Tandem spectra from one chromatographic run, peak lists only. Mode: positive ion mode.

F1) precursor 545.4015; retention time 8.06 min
165.1653 / 51
203.0680 / 51
217.0721 / 58
222.9041 / 58
234.9312 / 53
267.1948 / 51
301.2126 / 47
303.8959 / 58
304.2980 / 50
307.8943 / 50
317.1983 / 49
320.8648 / 50
341.3033 / 54
354.8363 / 50
373.2230 / 51
444.7859 / 59
528.4783 / 49
545.4000 / 1000

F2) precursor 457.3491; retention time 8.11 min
142.0818 / 61
171.1197 / 70
179.0341 / 55
255.2433 / 68
260.9471 / 53
295.2016 / 71
301.1471 / 68
313.1067 / 52
313.2721 / 54
323.2587 / 60
331.1590 / 55
359.1935 / 56
361.8395 / 56
388.2955 / 54
394.8620 / 52
397.7866 / 64
417.1960 / 101
457.3483 / 1000

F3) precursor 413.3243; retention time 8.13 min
71.9580 / 81
119.0850 / 89
130.0814 / 83
145.1000 / 91
164.9314 / 99
176.0700 / 80
191.1105 / 90
193.1275 / 79
193.9600 / 71
218.0426 / 81
222.9081 / 90
240.9167 / 152
255.0623 / 80
260.1385 / 75
299.1598 / 76
322.8586 / 76
411.4797 / 128
413.3226 / 1000

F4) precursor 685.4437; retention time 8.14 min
115.0777 / 60
119.0698 / 61
147.0630 / 57
175.1337 / 60
231.1620 / 62
270.9874 / 61
333.2025 / 60
343.0354 / 58
343.2235 / 56
415.1682 / 59
419.2268 / 75
442.7925 / 66
458.7887 / 59
563.3871 / 58
644.0313 / 60
656.9562 / 80
683.4294 / 80
685.4394 / 1000

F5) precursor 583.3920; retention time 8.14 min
90.9796 / 105
117.0924 / 313
158.9760 / 98
169.0974 / 112
210.1140 / 116
215.1666 / 102
222.9071 / 98
281.1904 / 110
301.1378 / 183
302.1345 / 98
337.2134 / 108
359.8720 / 110
422.8404 / 113
436.6895 / 98
495.2581 / 115
523.6856 / 105
528.2219 / 105
583.3935 / 1000

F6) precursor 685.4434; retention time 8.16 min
70.9263 / 106
88.9433 / 299
193.0116 / 95
195.0024 / 107
216.9228 / 116
218.9419 / 106
255.1703 / 133
307.2119 / 97
325.2654 / 99
327.2298 / 99
331.2097 / 107
360.1965 / 112
370.9951 / 104
385.1768 / 97
573.0943 / 100
623.4110 / 114
657.4242 / 97
685.4396 / 1000

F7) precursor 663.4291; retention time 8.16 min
224.9389 / 70
233.1886 / 74
268.0307 / 78
298.1670 / 66
326.9112 / 66
357.2275 / 65
375.1868 / 75
377.2936 / 71
402.7424 / 66
433.2153 / 65
498.3155 / 83
567.1894 / 65
626.7787 / 77
634.4332 / 106
634.7721 / 66
634.9174 / 74
641.5718 / 98
663.4292 / 1000

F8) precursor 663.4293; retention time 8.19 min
102.0507 / 116
117.0889 / 128
158.9620 / 90
198.9559 / 115
225.9867 / 106
259.1104 / 95
273.2173 / 92
278.1877 / 111
280.8772 / 106
290.2563 / 95
299.2080 / 104
317.9694 / 94
337.2062 / 120
421.2379 / 92
463.2365 / 111
529.8087 / 113
627.9040 / 128
663.4290 / 1000

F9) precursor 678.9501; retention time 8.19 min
117.0911 / 119
121.9834 / 119
135.0042 / 123
144.0769 / 107
145.0833 / 107
227.1028 / 121
240.9211 / 109
244.1396 / 109
245.0163 / 129
277.9066 / 109
309.1025 / 123
346.2426 / 115
349.1747 / 111
505.1954 / 105
632.4053 / 170
645.3994 / 115
647.3907 / 119
678.9493 / 1000

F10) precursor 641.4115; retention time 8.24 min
105.0935 / 112
186.1254 / 104
223.9711 / 102
318.2035 / 79
326.2145 / 77
347.1570 / 88
360.8988 / 83
361.3257 / 90
363.1943 / 88
437.1841 / 78
450.8361 / 84
526.8115 / 81
529.2875 / 78
550.6841 / 95
611.1849 / 91
612.4125 / 132
639.0168 / 84
641.4109 / 1000

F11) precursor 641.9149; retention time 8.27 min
117.0589 / 474
117.1213 / 383
133.0848 / 396
226.9681 / 370
229.1266 / 474
255.1864 / 416
261.0823 / 364
324.8766 / 422
340.8852 / 383
363.2859 / 383
370.2032 / 403
392.2437 / 377
432.8640 / 390
523.3450 / 442
535.7329 / 383
612.4048 / 422
639.0471 / 435
641.9152 / 1000

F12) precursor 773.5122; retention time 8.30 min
89.0596 / 84
99.0851 / 121
104.0425 / 86
117.0923 / 68
139.9972 / 83
147.0076 / 74
152.0590 / 76
158.1277 / 74
164.9304 / 68
175.1296 / 78
226.9530 / 136
229.0542 / 72
292.1323 / 70
362.9333 / 70
620.7711 / 70
624.4367 / 75
711.4558 / 106
773.5064 / 1000

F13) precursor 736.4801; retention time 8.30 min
100.0861 / 104
117.0932 / 101
129.1061 / 132
137.1097 / 105
143.1050 / 97
227.1717 / 99
343.1423 / 107
350.2677 / 101
360.3059 / 108
432.7645 / 101
511.3399 / 129
521.2897 / 143
579.3240 / 168
611.3517 / 97
703.9514 / 101
707.9942 / 178
727.7365 / 99
736.4725 / 1000

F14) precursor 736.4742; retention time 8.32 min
84.0844 / 74
102.0567 / 69
108.0837 / 99
269.1057 / 92
313.2228 / 71
373.2260 / 68
383.8513 / 74
421.9398 / 67
451.2617 / 79
455.2910 / 81
463.3561 / 69
551.2808 / 74
583.2085 / 66
593.3193 / 71
667.4476 / 77
678.9960 / 75
724.9395 / 67
736.4738 / 1000

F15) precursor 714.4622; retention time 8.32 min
81.0551 / 64
99.0862 / 62
137.1073 / 69
147.0630 / 63
158.1316 / 58
163.0059 / 55
175.1286 / 70
221.1771 / 59
223.9263 / 57
283.0502 / 53
309.9768 / 63
437.1815 / 68
448.2641 / 59
685.4694 / 113
685.9291 / 55
700.9900 / 53
711.4391 / 68
714.4614 / 1000

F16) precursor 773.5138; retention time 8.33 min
115.0756 / 116
117.0953 / 100
131.0787 / 108
163.0008 / 107
173.0992 / 131
175.1305 / 121
226.9469 / 181
235.1201 / 103
332.8759 / 112
353.2092 / 102
435.2201 / 103
457.1805 / 112
487.4364 / 120
546.3861 / 112
708.4892 / 136
728.9916 / 110
736.9715 / 108
773.5145 / 1000

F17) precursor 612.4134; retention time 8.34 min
91.0536 / 54
117.0919 / 73
164.9253 / 39
218.9315 / 78
273.1779 / 46
275.1660 / 40
300.8747 / 44
329.1940 / 53
333.2751 / 48
337.1039 / 41
338.8765 / 46
344.8900 / 42
362.8499 / 43
505.3230 / 46
525.2928 / 41
541.3423 / 54
564.8482 / 46
612.4139 / 1000

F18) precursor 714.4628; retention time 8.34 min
90.9739 / 80
157.1258 / 98
184.9771 / 80
237.8533 / 83
275.1496 / 117
278.2049 / 74
278.8984 / 75
372.2137 / 82
419.2501 / 74
439.1899 / 79
535.7693 / 80
579.3600 / 75
659.3829 / 104
685.4744 / 152
686.4657 / 94
687.4661 / 82
712.4689 / 79
714.4601 / 1000

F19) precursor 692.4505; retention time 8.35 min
117.0932 / 54
131.0878 / 60
216.9257 / 53
217.0897 / 68
288.9234 / 55
356.1405 / 54
412.2933 / 58
452.7668 / 62
496.7901 / 61
532.2137 / 60
559.1411 / 53
645.2529 / 53
645.7378 / 54
663.4444 / 92
663.9406 / 55
664.4625 / 73
675.9331 / 56
692.4453 / 1000

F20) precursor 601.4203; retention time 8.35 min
97.0683 / 573
117.0932 / 573
131.0924 / 621
164.9292 / 516
165.0555 / 540
175.1348 / 1000
270.0229 / 524
301.1414 / 871
344.8494 / 581
352.9254 / 532
383.2324 / 581
389.2502 / 637
447.2885 / 790
505.3313 / 653
506.3420 / 524
561.3715 / 597
563.3729 / 685
599.3586 / 661

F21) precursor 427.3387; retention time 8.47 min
107.0858 / 102
119.0872 / 126
149.0442 / 72
171.0237 / 77
173.0810 / 78
221.0975 / 71
224.1348 / 67
230.1991 / 83
241.1298 / 75
266.9124 / 68
268.7831 / 75
301.1370 / 109
301.2232 / 72
311.3088 / 71
324.3243 / 89
384.1477 / 74
425.5053 / 74
427.3362 / 1000

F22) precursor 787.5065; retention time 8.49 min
87.0431 / 200
108.0859 / 170
117.0877 / 147
121.0915 / 175
241.9207 / 150
295.1096 / 162
302.2073 / 172
311.1227 / 160
330.7072 / 180
360.3258 / 255
406.3288 / 427
407.3323 / 155
446.8094 / 160
519.1240 / 160
758.5133 / 292
769.4951 / 160
780.0584 / 152
787.5100 / 1000

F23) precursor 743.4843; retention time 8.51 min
108.0837 / 72
117.0891 / 61
126.0568 / 82
132.0729 / 81
195.1468 / 74
233.1741 / 67
240.9322 / 72
263.1387 / 94
318.1927 / 65
355.1099 / 72
383.1858 / 64
389.2569 / 79
419.2492 / 74
513.7973 / 80
637.3793 / 62
686.9763 / 63
714.9733 / 61
743.4813 / 1000

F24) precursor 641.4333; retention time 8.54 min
230.0845 / 43
313.2038 / 52
389.2518 / 59
391.2994 / 44
400.8459 / 56
433.3398 / 44
447.2958 / 72
499.3059 / 44
505.3342 / 48
580.7441 / 49
581.7266 / 52
582.3884 / 45
615.3547 / 46
626.7094 / 46
638.3487 / 48
638.4290 / 50
639.4138 / 59
641.4340 / 1000

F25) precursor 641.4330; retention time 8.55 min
92.9240 / 46
119.0005 / 42
178.9012 / 39
213.1013 / 39
215.9489 / 42
216.9258 / 43
301.2114 / 59
310.1555 / 52
313.2054 / 39
313.9411 / 43
327.2960 / 45
389.2516 / 42
430.8698 / 39
478.2807 / 48
581.0500 / 46
625.3463 / 40
639.4133 / 51
641.4309 / 1000

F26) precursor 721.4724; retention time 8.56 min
184.8934 / 101
191.0282 / 95
197.1152 / 95
327.2241 / 89
359.3029 / 89
371.3935 / 107
372.2563 / 88
375.1960 / 98
378.2248 / 97
389.2473 / 89
419.2489 / 150
433.2320 / 130
478.3199 / 107
692.9554 / 140
693.9657 / 91
715.7255 / 91
718.4628 / 89
721.4683 / 1000

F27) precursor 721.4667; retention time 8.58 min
117.0975 / 115
129.0992 / 94
177.0473 / 94
179.0952 / 98
249.1660 / 87
250.0705 / 80
254.9860 / 91
281.0737 / 83
327.2274 / 88
330.8334 / 83
447.2904 / 94
491.8308 / 80
493.7460 / 87
576.3777 / 80
665.4097 / 97
705.1752 / 83
719.5060 / 120
721.4688 / 1000

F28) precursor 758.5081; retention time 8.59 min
89.0595 / 148
100.0244 / 141
100.0821 / 155
117.1018 / 187
136.0595 / 167
174.1207 / 143
216.9276 / 153
236.1668 / 172
248.1065 / 175
268.1216 / 151
391.2360 / 201
409.2793 / 175
447.3092 / 215
458.1884 / 143
681.7286 / 155
750.1891 / 163
755.4910 / 203
758.5074 / 1000

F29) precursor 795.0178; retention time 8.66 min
103.0402 / 66
108.0858 / 61
117.0919 / 70
183.9809 / 67
186.1227 / 68
223.1180 / 62
233.1796 / 60
257.1335 / 57
317.1981 / 83
402.2599 / 60
412.9073 / 57
447.2843 / 65
478.7766 / 63
536.7777 / 66
695.4487 / 57
696.4164 / 70
786.8802 / 71
795.0201 / 1000

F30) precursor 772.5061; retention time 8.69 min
85.0278 / 56
103.0394 / 52
133.0919 / 63
158.9781 / 58
177.1086 / 48
186.1257 / 49
195.1556 / 65
262.8653 / 48
281.1478 / 48
361.1827 / 49
382.9960 / 52
423.1873 / 59
463.2975 / 89
536.8829 / 49
652.0439 / 51
743.5016 / 121
767.5125 / 49
772.5026 / 1000

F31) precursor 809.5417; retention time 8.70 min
108.0861 / 72
115.0844 / 64
117.0917 / 69
175.1318 / 126
180.1081 / 80
189.0281 / 72
210.1318 / 74
215.1730 / 59
233.1739 / 59
381.3016 / 69
448.3014 / 64
477.9688 / 61
515.3226 / 64
551.3300 / 66
607.4079 / 59
762.4870 / 69
772.5014 / 119
809.5397 / 1000

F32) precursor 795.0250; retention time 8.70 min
134.0937 / 127
151.0852 / 120
194.1045 / 129
197.1184 / 114
226.9456 / 114
229.9311 / 111
234.1737 / 109
315.2217 / 111
343.2278 / 122
452.2474 / 127
453.1613 / 129
657.4665 / 109
668.2916 / 114
753.4400 / 116
792.5409 / 118
792.8376 / 133
793.5172 / 107
795.0210 / 1000

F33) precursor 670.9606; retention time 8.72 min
211.1043 / 49
242.8562 / 50
315.1550 / 55
351.2444 / 81
381.8885 / 51
387.3114 / 54
390.2513 / 73
447.3011 / 51
506.3283 / 68
563.3708 / 71
591.2026 / 57
595.3766 / 50
614.7383 / 68
622.7064 / 64
668.4052 / 68
669.0793 / 53
669.4319 / 139
670.9589 / 1000

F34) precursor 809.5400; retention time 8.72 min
117.0902 / 75
157.1090 / 72
158.9708 / 54
186.1267 / 62
194.1186 / 55
206.1512 / 60
283.8513 / 52
319.1851 / 55
389.2504 / 77
417.3398 / 54
483.8504 / 52
500.0451 / 52
625.0700 / 54
663.9774 / 60
691.0908 / 52
695.6921 / 53
750.5190 / 55
809.5458 / 1000

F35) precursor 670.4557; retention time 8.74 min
164.9386 / 28
175.1381 / 31
226.9568 / 33
313.1959 / 40
319.0988 / 27
362.8376 / 27
389.2593 / 32
447.2798 / 29
561.4913 / 28
563.3724 / 39
610.0708 / 36
622.0437 / 28
625.4141 / 30
632.7476 / 31
651.3191 / 27
667.4041 / 72
668.3973 / 41
670.4566 / 1000

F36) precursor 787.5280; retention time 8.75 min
100.0825 / 56
103.0496 / 49
158.1285 / 48
174.0427 / 59
233.1699 / 51
245.1168 / 50
262.1860 / 48
329.2782 / 62
405.0731 / 47
480.1580 / 52
510.8698 / 49
630.3196 / 47
696.7622 / 48
725.7508 / 50
768.4777 / 52
780.7939 / 48
784.0079 / 51
787.5283 / 1000

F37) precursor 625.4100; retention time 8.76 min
125.9912 / 30
287.9524 / 39
291.9397 / 30
331.9542 / 37
393.9726 / 63
411.9808 / 33
413.9810 / 53
455.9906 / 62
475.9964 / 28
477.9905 / 52
540.0040 / 125
558.0218 / 60
559.0276 / 40
622.0318 / 1000
622.7213 / 78
623.0333 / 345
623.3843 / 72
625.4105 / 88

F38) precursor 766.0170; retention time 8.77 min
97.0647 / 63
103.0798 / 62
175.0038 / 59
215.1614 / 62
217.2016 / 64
276.1933 / 55
304.1464 / 69
437.1906 / 74
608.8098 / 59
707.4705 / 66
708.4491 / 55
718.4764 / 66
728.4818 / 126
728.9745 / 64
757.6369 / 59
763.5793 / 59
764.4877 / 84
766.0172 / 1000

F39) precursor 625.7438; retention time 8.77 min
103.0394 / 62
247.9288 / 64
300.1828 / 66
332.9459 / 67
351.2527 / 68
393.9777 / 83
415.9727 / 70
478.9862 / 114
491.3187 / 66
505.3633 / 68
540.0115 / 61
541.0098 / 87
559.0149 / 69
622.0263 / 470
623.0336 / 1000
623.3784 / 96
624.0324 / 292
625.7395 / 303

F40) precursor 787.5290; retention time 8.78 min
176.0916 / 74
187.1306 / 84
291.2198 / 70
327.2393 / 166
343.2205 / 89
390.2745 / 82
421.2187 / 73
507.3047 / 87
509.3293 / 73
514.8852 / 69
538.8167 / 70
553.3850 / 69
597.2596 / 79
650.4512 / 70
659.3643 / 73
732.4843 / 70
771.3784 / 73
787.5278 / 1000

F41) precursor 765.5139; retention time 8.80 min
135.1038 / 61
149.9900 / 57
157.1012 / 59
157.1212 / 76
163.0012 / 59
175.1325 / 82
184.8856 / 60
218.9276 / 82
234.1736 / 62
298.9714 / 61
447.2934 / 83
454.9103 / 58
621.4163 / 57
704.4539 / 58
707.8401 / 65
728.5371 / 68
763.5430 / 72
765.5167 / 1000

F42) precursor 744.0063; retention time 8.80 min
81.0714 / 98
99.0805 / 102
103.0373 / 99
117.0892 / 92
137.1099 / 105
233.0433 / 107
273.2639 / 99
289.1775 / 91
340.1042 / 88
371.2371 / 85
426.1942 / 114
434.7858 / 88
447.3025 / 85
651.4296 / 91
670.9561 / 92
705.4779 / 93
736.0578 / 92
744.0034 / 1000

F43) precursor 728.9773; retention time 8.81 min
108.0860 / 82
117.0935 / 138
145.0883 / 68
177.1191 / 79
201.1410 / 87
326.2113 / 70
345.2304 / 72
361.2068 / 104
447.2598 / 94
447.2948 / 113
556.3394 / 70
593.3837 / 80
668.0858 / 83
673.7912 / 130
685.4331 / 78
700.4706 / 128
710.8316 / 71
728.9804 / 1000

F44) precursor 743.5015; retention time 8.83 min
108.0818 / 87
120.0874 / 69
156.0862 / 78
157.1011 / 75
215.7914 / 85
233.1798 / 67
263.2003 / 65
321.8668 / 68
389.2469 / 91
406.3134 / 81
454.2531 / 71
484.2254 / 69
546.3174 / 71
595.3801 / 66
698.6825 / 78
740.4325 / 73
740.4720 / 71
743.5022 / 1000

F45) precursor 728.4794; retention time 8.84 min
244.0840 / 98
252.8735 / 91
255.0563 / 91
261.1596 / 103
342.8408 / 88
359.2031 / 122
381.2391 / 86
394.2072 / 122
518.8029 / 97
532.7740 / 97
541.8288 / 86
593.3859 / 117
626.8342 / 114
670.0754 / 100
678.7797 / 91
692.9771 / 95
725.4526 / 88
728.4791 / 1000

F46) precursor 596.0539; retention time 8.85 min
121.0893 / 262
156.0811 / 258
177.1077 / 226
253.1169 / 251
264.9998 / 255
305.1579 / 247
347.2943 / 222
388.2226 / 327
389.2344 / 247
389.2607 / 298
427.1218 / 251
447.3015 / 226
448.2985 / 229
456.9091 / 226
505.3222 / 218
534.3333 / 226
594.0516 / 226
596.0594 / 1000

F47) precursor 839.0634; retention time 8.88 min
108.0838 / 72
156.1158 / 58
229.0965 / 72
240.1736 / 73
273.1912 / 62
275.0837 / 58
282.3018 / 62
301.2059 / 67
314.1772 / 61
320.8544 / 58
424.3242 / 65
428.1740 / 58
449.9455 / 74
483.0009 / 67
491.7828 / 61
526.8480 / 63
564.3903 / 58
839.0638 / 1000

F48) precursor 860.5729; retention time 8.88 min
108.0859 / 120
172.1147 / 88
173.0993 / 90
180.0891 / 87
219.9344 / 91
244.1583 / 110
254.8720 / 83
265.1323 / 112
319.3251 / 86
321.1999 / 94
369.3009 / 94
541.8329 / 86
544.7429 / 96
769.5006 / 88
770.5040 / 93
855.4769 / 100
856.5937 / 101
860.5688 / 1000

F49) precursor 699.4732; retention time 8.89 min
90.9802 / 63
97.0605 / 61
109.0283 / 58
131.0742 / 64
157.1010 / 68
174.0396 / 56
175.0323 / 57
206.8991 / 62
310.9298 / 61
313.1667 / 64
389.2481 / 87
409.2717 / 60
505.3441 / 62
506.3669 / 61
681.5113 / 67
685.4039 / 68
690.3624 / 64
699.4737 / 1000

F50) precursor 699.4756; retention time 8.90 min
108.0878 / 35
137.1050 / 34
215.1404 / 32
244.1698 / 33
251.1912 / 35
335.2195 / 34
387.8109 / 35
389.2294 / 35
447.2904 / 105
482.7603 / 58
503.3312 / 33
621.4084 / 39
630.4240 / 34
644.7395 / 40
674.4453 / 61
674.7654 / 35
692.5208 / 35
699.4751 / 1000

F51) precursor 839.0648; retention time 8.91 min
95.0091 / 43
115.0734 / 40
117.0891 / 48
205.0616 / 42
223.1238 / 44
235.1537 / 51
247.1587 / 44
301.1609 / 45
508.6820 / 54
563.3797 / 55
567.6628 / 41
577.8679 / 55
621.3753 / 41
635.3882 / 53
688.1334 / 46
725.4556 / 50
837.1092 / 46
839.0615 / 1000

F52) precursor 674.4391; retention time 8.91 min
99.0803 / 750
103.0371 / 487
173.0731 / 417
255.1385 / 442
256.9580 / 423
289.0450 / 474
302.1518 / 474
317.1828 / 404
330.8661 / 449
331.0903 / 449
331.6729 / 423
368.7164 / 436
419.2043 / 449
432.7395 / 442
482.3149 / 602
630.0732 / 449
651.9357 / 506
674.4421 / 1000

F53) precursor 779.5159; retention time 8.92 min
108.0879 / 85
117.0941 / 69
161.0801 / 61
175.1384 / 120
320.8649 / 92
327.1844 / 57
358.7792 / 61
380.1990 / 58
389.2460 / 60
441.2169 / 64
485.2297 / 63
621.3555 / 58
725.5178 / 75
735.4631 / 66
751.0189 / 66
751.5131 / 61
770.6034 / 66
779.5103 / 1000

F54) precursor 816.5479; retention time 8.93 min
89.0596 / 54
117.0898 / 87
157.0984 / 51
157.1284 / 87
175.1359 / 59
178.9916 / 50
185.1151 / 61
224.0484 / 49
233.1886 / 58
301.1334 / 52
421.1523 / 52
447.2842 / 51
505.3439 / 51
506.1923 / 55
507.3066 / 63
621.4053 / 67
756.4863 / 63
816.5485 / 1000

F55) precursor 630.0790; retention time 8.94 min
108.0879 / 449
117.0925 / 742
133.0853 / 551
173.0836 / 410
190.1006 / 366
331.2111 / 483
349.1822 / 380
351.2432 / 342
360.6910 / 385
363.1947 / 424
447.2997 / 375
498.8527 / 424
525.8262 / 366
626.8385 / 424
627.3811 / 346
628.2705 / 351
628.3844 / 473
630.0750 / 1000

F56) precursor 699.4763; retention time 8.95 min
115.0778 / 43
162.9984 / 31
175.1340 / 27
195.1219 / 31
197.1097 / 30
331.2099 / 32
389.2455 / 29
421.2422 / 41
433.2570 / 33
447.2883 / 24
449.2694 / 24
505.3319 / 23
539.3232 / 25
563.3776 / 52
564.3727 / 36
621.4431 / 24
679.4533 / 27
699.4761 / 1000

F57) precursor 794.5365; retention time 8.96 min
117.0933 / 62
137.1051 / 68
141.1097 / 56
194.1208 / 82
233.1733 / 64
244.1771 / 69
311.1402 / 61
318.1291 / 61
406.2450 / 83
463.2909 / 77
519.3188 / 59
563.3660 / 64
571.3589 / 55
637.4499 / 56
679.4554 / 61
695.4531 / 64
787.9180 / 69
794.5347 / 1000

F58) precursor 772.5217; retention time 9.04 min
90.9911 / 49
117.0904 / 47
118.1001 / 35
143.0885 / 40
161.0803 / 37
166.1249 / 37
244.1708 / 37
361.2183 / 47
423.1745 / 36
463.1770 / 39
477.3153 / 48
498.7598 / 43
541.3381 / 39
600.5424 / 39
654.4362 / 35
712.7920 / 38
715.0876 / 39
772.5212 / 1000

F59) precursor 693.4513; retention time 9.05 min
99.0903 / 164
108.0880 / 164
133.0842 / 276
186.1200 / 145
299.1842 / 159
310.2888 / 157
368.2284 / 176
381.2390 / 157
393.2169 / 217
424.2796 / 151
517.3185 / 161
563.3755 / 174
583.3389 / 229
601.2247 / 172
622.9280 / 151
639.8264 / 143
683.4257 / 145
693.4514 / 1000

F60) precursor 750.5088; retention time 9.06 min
99.0827 / 43
117.0912 / 56
123.1169 / 59
150.0970 / 48
179.1142 / 48
215.1465 / 43
244.8392 / 40
387.2675 / 45
396.7372 / 47
433.2671 / 54
447.2973 / 56
476.2759 / 39
549.3552 / 59
563.3946 / 48
688.1187 / 42
701.4561 / 42
746.8045 / 46
750.5115 / 1000

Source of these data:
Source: Mus musculus
Mass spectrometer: maXis
Time: day of treatment: d3
Material: feces
Treatment: 2FL in drinking water
Treatment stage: Treatment
Method: C18 reverse phase, positive ESI LC-MS/MS
MassIVE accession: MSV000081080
